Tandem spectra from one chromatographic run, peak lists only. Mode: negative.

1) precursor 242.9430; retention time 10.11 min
MZ & rel_int \\
118.9648 & 46 \\
146.9600 & 622 \\
174.9551 & 1000 \\

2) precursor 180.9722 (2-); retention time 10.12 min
MZ & rel_int \\
92.9924 & 384 \\
112.9843 & 819 \\
136.9823 & 1000 \\
180.9723 & 212 \\

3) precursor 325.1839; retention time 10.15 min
MZ & rel_int \\
99.0077 & 9 \\
111.0081 & 16 \\
127.0058 & 8 \\
127.1114 & 17 \\
166.0989 & 10 \\
171.1016 & 134 \\
181.1588 & 43 \\
183.0112 & 122 \\
184.0193 & 15 \\
197.0262 & 10 \\
198.0352 & 14 \\
220.2170 & 9 \\
307.8395 & 8 \\
325.1851 & 1000 \\

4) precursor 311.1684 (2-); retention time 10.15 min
MZ & rel_int \\
63.7528 & 9 \\
65.2105 & 11 \\
68.5233 & 12 \\
71.8226 & 9 \\
79.8338 & 10 \\
85.7440 & 10 \\
101.3763 & 10 \\
137.1745 & 12 \\
183.0112 & 87 \\
184.0186 & 30 \\
197.0272 & 13 \\
198.0340 & 19 \\
234.7065 & 11 \\
311.1683 & 1000 \\
330.8325 & 11 \\

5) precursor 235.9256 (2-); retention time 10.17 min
MZ & rel_int \\
71.6361 & 36 \\
87.9239 & 515 \\
88.9316 & 124 \\
90.9474 & 47 \\
98.2099 & 40 \\
101.9392 & 56 \\
102.9474 & 357 \\
103.9189 & 1000 \\
105.9342 & 46 \\
106.9422 & 115 \\
123.9448 & 77 \\
130.3993 & 36 \\
145.9295 & 68 \\
146.9376 & 344 \\
164.9287 & 87 \\
190.9267 & 89 \\

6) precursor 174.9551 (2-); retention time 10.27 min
MZ & rel_int \\
118.9650 & 218 \\
146.9599 & 1000 \\
174.9552 & 90 \\

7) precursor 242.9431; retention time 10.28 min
MZ & rel_int \\
118.9651 & 61 \\
146.9600 & 712 \\
174.9551 & 1000 \\

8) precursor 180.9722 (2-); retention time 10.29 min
MZ & rel_int \\
92.9925 & 336 \\
112.9843 & 794 \\
136.9823 & 1000 \\
180.9728 & 236 \\

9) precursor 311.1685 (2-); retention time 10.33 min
MZ & rel_int \\
56.6296 & 9 \\
61.5883 & 9 \\
63.8740 & 8 \\
73.0492 & 10 \\
73.8450 & 8 \\
83.4451 & 10 \\
91.7877 & 11 \\
152.3185 & 10 \\
183.0114 & 84 \\
184.0190 & 32 \\
197.0266 & 35 \\
198.0351 & 17 \\
213.4008 & 9 \\
242.7675 & 11 \\
253.1997 & 11 \\
311.1683 & 1000 \\

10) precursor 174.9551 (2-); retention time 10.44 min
MZ & rel_int \\
118.9649 & 205 \\
146.9599 & 1000 \\
174.9550 & 92 \\

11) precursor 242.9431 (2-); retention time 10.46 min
MZ & rel_int \\
118.9649 & 35 \\
146.9599 & 682 \\
174.9550 & 1000 \\
181.1587 & 43 \\

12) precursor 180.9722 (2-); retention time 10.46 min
MZ & rel_int \\
92.9925 & 363 \\
112.9843 & 792 \\
136.9823 & 1000 \\
180.9728 & 266 \\

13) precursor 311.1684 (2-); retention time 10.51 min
MZ & rel_int \\
74.2252 & 7 \\
86.0021 & 9 \\
116.6277 & 8 \\
120.2734 & 8 \\
153.7592 & 9 \\
162.1819 & 8 \\
183.0112 & 96 \\
184.0186 & 23 \\
189.1868 & 8 \\
197.0267 & 33 \\
311.1682 & 1000 \\

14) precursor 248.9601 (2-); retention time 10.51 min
MZ & rel_int \\
112.9843 & 1000 \\

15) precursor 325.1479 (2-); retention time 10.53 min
MZ & rel_int \\
170.0037 & 54 \\
183.0112 & 1000 \\
184.0181 & 57 \\
197.0270 & 33 \\
325.1468 & 668 \\

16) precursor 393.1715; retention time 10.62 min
MZ & rel_int \\
183.0111 & 50 \\
325.1839 & 1000 \\
393.1714 & 44 \\

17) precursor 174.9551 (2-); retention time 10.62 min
MZ & rel_int \\
118.9649 & 208 \\
146.9599 & 1000 \\
174.9552 & 109 \\

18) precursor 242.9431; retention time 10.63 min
MZ & rel_int \\
118.9650 & 63 \\
146.9599 & 667 \\
174.9550 & 1000 \\
181.1591 & 55 \\

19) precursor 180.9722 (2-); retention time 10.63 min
MZ & rel_int \\
92.9925 & 296 \\
112.9844 & 817 \\
136.9824 & 1000 \\
180.9722 & 201 \\

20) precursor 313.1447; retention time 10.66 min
MZ & rel_int \\
133.0643 & 33 \\
145.0635 & 11 \\
172.0515 & 17 \\
173.0585 & 32 \\
199.0067 & 54 \\
241.1585 & 32 \\
254.1293 & 16 \\
256.0567 & 9 \\
269.1543 & 86 \\
295.1364 & 14 \\
313.1453 & 1000 \\

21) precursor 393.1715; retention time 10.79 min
MZ & rel_int \\
183.0111 & 52 \\
325.1839 & 1000 \\
393.1698 & 39 \\

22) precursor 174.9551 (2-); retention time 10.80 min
MZ & rel_int \\
116.9272 & 34 \\
118.9650 & 227 \\
146.9600 & 1000 \\
174.9552 & 96 \\

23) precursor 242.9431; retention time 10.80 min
MZ & rel_int \\
118.9644 & 42 \\
146.9599 & 716 \\
174.9550 & 1000 \\

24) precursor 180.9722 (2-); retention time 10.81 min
MZ & rel_int \\
92.9924 & 379 \\
112.9843 & 793 \\
136.9824 & 1000 \\
180.9723 & 217 \\

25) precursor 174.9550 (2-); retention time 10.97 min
MZ & rel_int \\
118.9649 & 227 \\
146.9598 & 1000 \\
174.9550 & 109 \\

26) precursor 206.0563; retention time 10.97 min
MZ & rel_int \\
122.0233 & 33 \\
137.0343 & 1000 \\
165.0292 & 52 \\
206.0563 & 656 \\

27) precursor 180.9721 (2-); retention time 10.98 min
MZ & rel_int \\
92.9924 & 360 \\
112.9843 & 783 \\
136.9823 & 1000 \\
180.9723 & 189 \\

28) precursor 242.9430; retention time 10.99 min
MZ & rel_int \\
118.9649 & 53 \\
146.9600 & 681 \\
174.9551 & 1000 \\
225.1486 & 41 \\

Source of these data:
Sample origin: Homo sapiens
Instrument: Thermo Q Exactive HF hybrid Orbitrap
Sample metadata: time: mid-childhood; method: reversed phase C18, negative mode, targeted PRM, derivatized SCFA; clinical group: no peanut allergy; material: stool; chromatography: Reversed phase; Acquity BEH C18 (150 x 2mm, 1.7um); treatment: control_mid-childhood
Title: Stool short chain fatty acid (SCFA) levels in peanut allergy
